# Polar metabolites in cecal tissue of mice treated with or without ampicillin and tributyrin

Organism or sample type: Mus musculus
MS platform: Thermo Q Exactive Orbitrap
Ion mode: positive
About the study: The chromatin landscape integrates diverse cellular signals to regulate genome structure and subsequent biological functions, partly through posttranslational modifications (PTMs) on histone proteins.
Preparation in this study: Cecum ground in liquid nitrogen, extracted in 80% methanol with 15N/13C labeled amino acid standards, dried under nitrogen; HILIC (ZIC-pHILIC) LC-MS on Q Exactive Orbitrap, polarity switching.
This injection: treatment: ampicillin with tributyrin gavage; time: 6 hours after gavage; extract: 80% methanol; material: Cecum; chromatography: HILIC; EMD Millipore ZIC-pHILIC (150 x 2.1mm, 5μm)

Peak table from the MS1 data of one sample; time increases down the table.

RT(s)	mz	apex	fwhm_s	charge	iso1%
990	273.119	1.4e5	16	-	-
990	290.146	1.3e5	14	-	-
990	235.092	1.0e5	21	-	-
990	346.047	8.9e4	14	-	-
990	201.964	7.8e4	14	-	-
990	209.069	7.7e4	10	-	-
990	330.073	7.4e4	16	-	-
990	185.990	7.1e4	16	-	-
990	286.044	5.9e4	14	-	-
991	472.110	9.4e4	16	-	-
992	126.091	2.4e5	16	-	-
992	309.166	2.0e5	14	1	12
992	248.088	9.6e4	27	-	-
992	172.097	7.2e4	132	-	-
992	262.139	5.1e4	16	-	-
994	143.118	2.8e5	16	-	-
994	335.074	8.3e4	14	-	-
996	321.129	1.6e5	42	-	-
998	367.135	8.8e4	17	-	-
998	142.948	7.2e4	15	-	-
999	535.147	6.0e4	12	1	15
1000	296.098	6.9e5	28	-	-
1000	223.075	2.1e5	19	-	-
1000	206.066	6.4e4	15	-	-
1000	363.176	5.6e4	17	-	-
1000	346.040	5.4e4	10	-	-
1000	538.224	2.4e5	15	1	23
1002	324.059	4.2e5	15	-	-
1002	278.087	2.6e5	26	-	-
1002	72.984	1.3e5	12	-	-
1004	297.101	1.0e5	23	-	-
1004	283.019	8.2e4	17	-	-
1004	646.195	1.4e5	24	1	24
1004	478.155	7.4e4	19	1	24
1006	134.081	6.0e5	188	-	-
1006	243.026	2.3e5	24	-	-
1006	303.155	1.5e5	19	-	-
1006	277.199	1.0e5	171	-	-
1006	226.180	9.2e4	113	-	-
1006	260.053	6.6e4	32	-	-
1006	389.131	5.7e4	19	-	-
1006	213.639	5.6e4	21	-	-
1006	298.993	5.6e4	19	-	-
1006	215.094	5.3e4	131	-	-
1006	278.064	5.2e4	19	-	-
1006	543.132	5.9e5	28	1	22
1006	447.068	5.3e5	15	1	13
1006	482.170	1.2e5	15	1	20
1006	608.240	8.4e4	17	1	25
1006	705.939	6.9e4	22	-	-
1006	633.235	5.7e4	15	1	25
1008	104.107	2.7e5	17	-	-
1008	360.150	1.9e5	17	1	12
1008	109.028	1.1e5	20	-	-
1008	174.112	9.0e4	204	-	-
1008	81.033	5.1e4	34	-	-
1008	618.324	5.6e4	22	-	-
1008	823.761	5.1e4	18	2	52
1010	303.119	2.3e5	15	1	15
1010	140.082	2.2e5	240	-	-
1010	228.196	1.1e5	181	-	-
1010	256.165	1.1e5	66	-	-
1010	343.123	8.6e4	17	-	-
1010	213.094	7.7e4	63	-	-
1010	132.065	7.0e4	92	-	-
1010	249.072	5.8e4	17	-	-
1010	247.048	5.2e4	30	-	-
1010	617.948	1.2e5	24	-	-
1011	120.065	2.9e5	68	-	-
1011	204.087	1.9e5	26	-	-
1011	310.087	1.4e5	36	-	-
1011	247.104	1.3e5	15	-	-
1011	240.142	1.2e5	92	-	-
1011	145.049	1.0e5	24	-	-
1011	152.071	7.0e4	132	-	-
1011	139.050	7.0e4	136	-	-
1012	808.247	4.4e5	18	1	28
1012	765.205	1.3e5	20	-	-
1012	706.224	1.2e5	18	-	-
1012	618.073	1.2e5	26	-	-
1012	617.822	1.0e5	18	-	-
1012	771.295	8.7e4	20	1	47
1012	618.199	7.3e4	19	-	-
1013	342.139	1.8e5	17	-	-
1013	85.028	1.5e5	18	-	-
1013	180.087	1.5e5	20	-	-
1013	325.113	1.4e5	18	-	-
1013	97.028	1.1e5	36	-	-
1013	127.039	9.2e4	20	-	-
1013	205.082	8.6e4	17	-	-
1013	397.145	5.0e4	13	-	-
1014	710.252	1.6e5	17	1	26
1014	706.083	1.1e5	26	-	-
1014	837.334	6.1e4	17	1	33
1014	706.512	5.7e4	20	-	-
1014	788.229	5.5e4	17	-	-
1014	618.449	5.4e4	7	-	-
1014	440.140	5.3e4	20	-	-
1015	172.116	1.5e5	245	-	-
1015	214.099	1.2e5	64	-	-
1015	163.060	9.3e4	18	-	-
1015	770.292	2.7e5	20	-	-
1015	562.155	1.5e5	15	1	17
1015	458.150	1.4e5	20	1	21
1015	603.153	1.2e5	20	-	-
1015	712.286	9.1e4	20	-	-
1015	706.369	7.8e4	22	-	-
1015	803.153	6.9e4	20	1	30
1015	666.245	6.3e4	15	-	-
1015	667.227	6.1e4	17	1	29
1015	466.214	5.2e4	15	-	-
1017	309.095	3.1e5	37	-	-
1017	72.984	1.4e5	24	-	-
1017	243.158	8.1e4	22	-	-
1017	333.086	6.2e4	36	-	-
1017	99.044	5.4e4	49	-	-
1017	600.225	9.2e4	17	-	-
1017	708.108	6.4e4	19	1	35
1019	105.074	3.9e5	35	1	12
1019	202.647	3.6e5	17	-	-
1019	195.088	8.5e4	156	-	-
1019	336.104	6.9e4	15	-	-
1019	708.358	8.9e4	17	2	49
1019	676.257	8.9e4	13	1	28
1019	809.170	7.9e4	24	1	27
1019	631.149	5.9e4	15	1	34
1019	823.929	5.3e4	20	-	-
1021	329.098	1.7e5	15	-	-
1021	298.187	1.3e5	20	-	-
1021	261.037	1.2e5	30	-	-
1021	708.609	6.6e4	15	-	-
1021	825.143	6.5e4	24	-	-
1021	852.264	5.6e4	28	1	44
1021	870.308	5.3e4	34	-	-
1022	130.050	3.0e5	69	-	-
1022	233.124	1.3e5	30	-	-
1022	147.113	1.0e5	20	-	-
1022	380.112	5.2e4	15	-	-
1023	499.225	2.4e5	20	1	19
1026	126.055	1.0e5	381	-	-
1026	100.039	9.9e4	192	-	-
1026	649.022	5.9e4	15	1	14
1028	191.066	1.4e5	17	-	-
1028	319.161	6.4e4	17	-	-
1028	545.959	2.2e5	21	1	11
1028	529.187	5.4e4	28	-	-
1030	104.107	3.4e5	57	-	-
1030	529.986	4.0e5	19	1	11
1030	792.227	1.2e5	17	1	31
1030	551.969	5.3e4	19	-	-
1032	439.156	1.2e5	31	-	-
1036	90.055	6.0e5	27	1	3
1036	291.130	5.4e5	15	1	11
1036	405.009	3.3e5	15	1	10
1036	262.140	2.3e5	19	-	-
1036	112.050	1.3e5	8	-	-
1036	304.161	7.1e4	17	-	-
1036	605.018	1.9e5	17	1	20
1036	655.276	5.8e4	19	1	42
1036	665.039	5.2e4	17	1	20
1037	422.036	2.8e5	17	1	12
1037	290.146	2.3e5	21	1	13
1038	589.044	3.4e5	15	1	17
1038	567.062	9.9e4	17	1	18
1038	809.012	8.3e4	13	1	24
1038	442.966	5.9e4	19	-	-
1039	152.057	8.9e4	17	-	-
1039	276.155	5.3e4	17	-	-
1040	627.000	8.2e4	17	1	19
1040	611.027	7.9e4	17	1	19
1041	364.065	6.5e5	15	1	13
1041	260.197	2.6e5	19	1	14
1041	115.069	2.2e5	85	-	-
1041	120.065	2.1e5	54	-	-
1042	709.935	5.4e5	27	-	-
1042	710.221	3.8e5	29	1	2
1042	710.364	2.4e5	29	-	-
1042	709.649	1.6e5	25	1	37
1042	621.444	1.4e5	31	-	-
1042	710.507	1.2e5	29	-	-
1042	828.590	1.2e5	27	-	-
1042	621.695	7.6e4	25	-	-
1043	375.224	3.2e5	17	1	19
1043	366.096	1.0e5	13	-	-
1044	710.078	5.0e5	27	-	-
1044	709.792	4.0e5	29	-	-
1044	827.922	2.0e5	25	2	100
1044	621.319	1.6e5	31	-	-
1044	621.570	1.0e5	29	-	-
1045	386.047	5.8e4	15	-	-
1046	828.089	2.7e5	27	1	7
1047	188.139	7.6e4	21	-	-
1047	132.088	6.2e4	34	-	-
1047	828.256	2.5e5	29	-	-
1047	828.757	7.0e4	25	-	-
1047	827.755	6.9e4	33	-	-
1049	194.118	2.3e5	255	-	-
1049	372.545	9.3e4	12	-	-
1049	288.075	5.1e4	14	-	-
1049	612.181	1.6e5	15	1	23
1049	621.194	1.0e5	33	-	-
1049	634.163	9.1e4	17	1	24
1049	654.186	8.2e4	15	1	27
1049	650.137	5.0e4	15	1	23
1051	327.596	1.7e5	14	-	-
1051	744.083	4.3e5	16	1	25
1053	315.158	7.7e4	54	-	-
1053	319.114	7.6e4	12	-	-
1055	123.594	2.6e5	19	-	-
1055	243.026	1.7e5	17	-	-
1055	278.063	1.6e5	16	-	-
1055	298.993	1.3e5	17	-	-
1055	127.039	8.9e4	17	-	-
1055	98.984	6.5e4	19	-	-
1055	243.074	6.4e4	37	-	-
1055	284.197	5.9e4	75	-	-
1055	177.051	5.1e4	12	-	-
1057	261.037	2.6e5	17	-	-
1057	283.019	2.4e5	17	-	-
1057	225.016	1.6e5	16	-	-
1059	114.091	4.0e5	164	1	7
1059	142.948	1.5e5	36	-	-
1061	147.076	3.5e5	37	1	7
1061	349.135	3.1e5	16	1	14
1061	72.984	1.6e5	19	-	-
1061	319.150	1.6e5	21	-	-
1061	247.178	5.5e4	19	-	-
1063	90.055	6.0e5	14	-	-
1063	189.135	3.5e5	23	-	-
1063	320.109	8.5e4	16	-	-
1063	216.632	6.0e4	19	-	-
1065	277.103	4.4e5	16	1	13
1065	349.160	5.7e4	21	-	-
1066	242.990	1.5e5	19	-	-
1066	187.000	1.1e5	21	-	-
1066	227.016	7.6e4	16	-	-
1067	851.264	3.6e5	17	1	32
1067	846.308	3.1e5	17	1	35
1067	867.237	1.6e5	19	1	33
1068	222.061	1.2e5	17	-	-
1068	208.982	5.4e4	21	-	-
1070	263.087	6.9e5	16	1	12
1070	301.043	1.3e5	14	-	-
1071	655.170	5.6e4	14	1	32
1072	285.069	9.1e4	16	-	-
1073	537.100	6.0e5	18	2	40
1073	746.098	4.5e5	18	1	24
1073	768.080	8.0e4	18	1	24
1074	329.038	1.4e5	14	-	-
1074	291.083	1.3e5	14	-	-
1074	114.077	8.8e4	42	-	-
1074	64.016	8.0e4	86	-	-
1075	645.131	1.1e5	16	1	25
1076	104.107	3.3e5	21	-	-
1076	61.059	2.1e5	48	-	-
1076	260.148	7.1e4	25	-	-
1076	313.064	5.9e4	14	-	-
1078	125.986	5.5e4	134	-	-
1080	130.159	3.9e5	84	-	-
1080	130.086	3.4e5	196	-	-
1080	249.072	2.2e5	14	-	-
1080	167.013	2.1e5	135	-	-
1080	151.035	1.6e5	80	-	-
1080	330.093	9.2e4	14	-	-
1080	287.028	6.2e4	14	-	-
1080	180.904	5.8e4	27	-	-
1080	218.984	5.2e4	19	-	-
1082	271.143	4.1e5	42	1	9
1082	158.922	1.7e5	52	-	-
1082	372.216	9.9e4	17	-	-
1082	271.054	6.6e4	12	-	-
1082	340.081	5.4e4	14	-	-
1082	399.144	5.1e4	44	-	-
1086	295.999	1.1e5	23	-	-
1086	238.038	9.6e4	11	-	-
1086	493.200	1.4e5	15	1	16
1088	175.144	2.2e5	21	1	11
1088	61.053	2.0e5	50	-	-
1088	72.984	1.5e5	23	-	-
1088	162.126	5.5e4	19	-	-
1088	297.996	5.2e4	17	-	-
1088	657.122	1.5e5	11	1	30
1088	590.089	9.1e4	13	1	22
1090	86.909	6.3e5	25	-	-
1090	444.032	1.5e5	15	1	12
1090	697.062	1.1e5	11	1	33
1090	695.079	9.5e4	11	1	28
1090	453.208	8.8e4	13	1	23
1090	515.208	7.0e4	15	1	21
1092	144.102	5.9e5	19	1	8
1092	90.055	5.5e5	7	-	-
1092	147.113	1.1e5	19	-	-
1092	346.047	9.1e4	11	-	-
1092	273.653	5.4e4	9	-	-
1092	673.097	3.4e5	11	1	25
1093	174.896	1.1e5	40	-	-
1094	711.052	2.6e5	11	1	21
1094	787.043	5.8e4	13	1	29
1095	308.081	2.9e5	15	2	27
1095	277.095	2.1e5	38	1	19
1095	104.107	1.6e5	7	-	-
1095	72.984	1.2e5	7	-	-
1096	689.070	7.0e5	11	1	27
1096	727.026	6.2e5	9	1	24
1096	657.149	3.4e5	15	1	26
1096	484.116	3.2e5	15	1	21
1096	484.976	1.4e5	17	1	15
1096	749.008	9.6e4	9	1	28
1096	862.957	5.8e4	9	1	31
1096	555.123	5.0e4	11	-	-
1097	209.069	2.8e5	13	1	9
1097	212.852	8.9e4	17	-	-
1097	764.982	2.4e5	9	1	32
1097	502.002	6.5e4	17	-	-
1097	786.964	5.4e4	9	-	-
1099	802.938	1.3e5	10	1	39
1099	547.130	8.2e4	10	-	-
1101	90.055	5.3e5	10	-	-
1101	232.040	2.4e5	41	-	-
1103	199.084	9.9e4	15	-	-
1103	556.138	5.3e4	14	1	17
1105	122.924	5.3e5	10	-	-
1107	90.055	4.9e5	10	-	-
1109	576.700	7.1e4	25	-	-
1111	212.842	1.4e5	19	-	-
1113	133.097	6.1e5	29	-	-
1113	174.886	1.8e5	18	-	-
1113	124.923	1.4e5	12	-	-
1113	638.701	5.3e4	25	1	9
1115	115.086	1.3e5	35	-	-
1115	314.787	1.3e5	21	-	-
1115	332.162	1.2e5	48	-	-
1115	338.832	6.0e4	17	-	-
1115	262.852	5.9e4	17	-	-
1115	514.700	5.5e4	25	-	-
1116	260.837	1.2e5	21	-	-
1116	376.788	1.2e5	25	-	-
1117	476.744	6.3e4	27	1	5
1117	676.656	5.8e4	25	-	-
1118	90.055	4.7e5	10	-	-
1118	232.842	3.6e5	21	-	-
1118	78.956	2.9e5	12	-	-
1118	276.831	2.8e5	21	-	-
1118	234.840	1.2e5	19	-	-
1118	334.012	1.1e5	37	-	-
1118	180.871	8.7e4	21	-	-
1118	278.830	8.1e4	23	-	-
1118	156.042	7.0e4	27	-	-
1118	140.918	5.5e4	17	-	-
1120	138.919	3.4e5	23	-	-
1120	79.990	3.3e5	21	-	-
1120	243.981	1.5e5	35	-	-
1120	98.926	8.2e4	25	-	-
1120	316.785	6.4e4	21	-	-
1120	152.022	6.1e4	41	-	-
1120	306.902	5.1e4	16	-	-
1122	90.091	6.9e5	267	-	-
1122	148.097	1.3e5	16	-	-
1124	124.923	1.7e5	19	-	-
1124	268.946	1.3e5	16	-	-
1124	198.923	7.3e4	35	-	-
1124	230.990	6.8e4	16	-	-
1124	210.089	6.2e4	33	-	-
1126	90.055	4.9e5	8	-	-
1126	298.813	1.2e5	12	-	-
1126	260.858	9.4e4	14	-	-
1126	246.878	6.7e4	14	-	-
1126	300.829	5.9e4	10	-	-
1126	218.866	5.7e4	12	-	-
1128	216.868	3.1e5	12	-	-
1128	244.863	1.0e5	14	-	-
1128	252.972	6.0e4	16	-	-
1130	190.912	8.0e4	14	-	-
1132	200.894	5.2e5	12	-	-
1132	80.954	3.4e5	15	-	-
1132	106.950	3.2e5	17	-	-
1132	228.889	1.5e5	14	-	-
1132	230.904	1.4e5	12	-	-
1132	282.839	1.3e5	10	-	-
1132	72.984	1.2e5	8	-	-
1132	202.892	8.0e4	10	-	-
1132	284.855	6.9e4	10	-	-
1132	344.840	5.0e4	10	-	-
1134	266.866	2.1e5	10	-	-
1134	122.945	1.6e5	17	-	-
1134	268.881	1.1e5	14	-	-
1134	296.876	7.5e4	12	-	-
1134	244.884	6.7e4	12	-	-
1134	328.866	6.6e4	14	-	-
1138	212.915	3.4e5	15	-	-
1138	214.930	3.2e5	15	-	-
1138	252.907	2.7e5	13	-	-
1138	312.892	1.4e5	15	-	-
1138	242.926	1.1e5	15	-	-
1138	158.165	1.0e5	35	-	-
1138	236.998	7.5e4	25	-	-
1138	186.918	6.5e4	15	-	-
1138	174.938	5.4e4	15	-	-
1140	250.892	4.2e5	15	-	-
1140	280.902	1.6e5	13	-	-
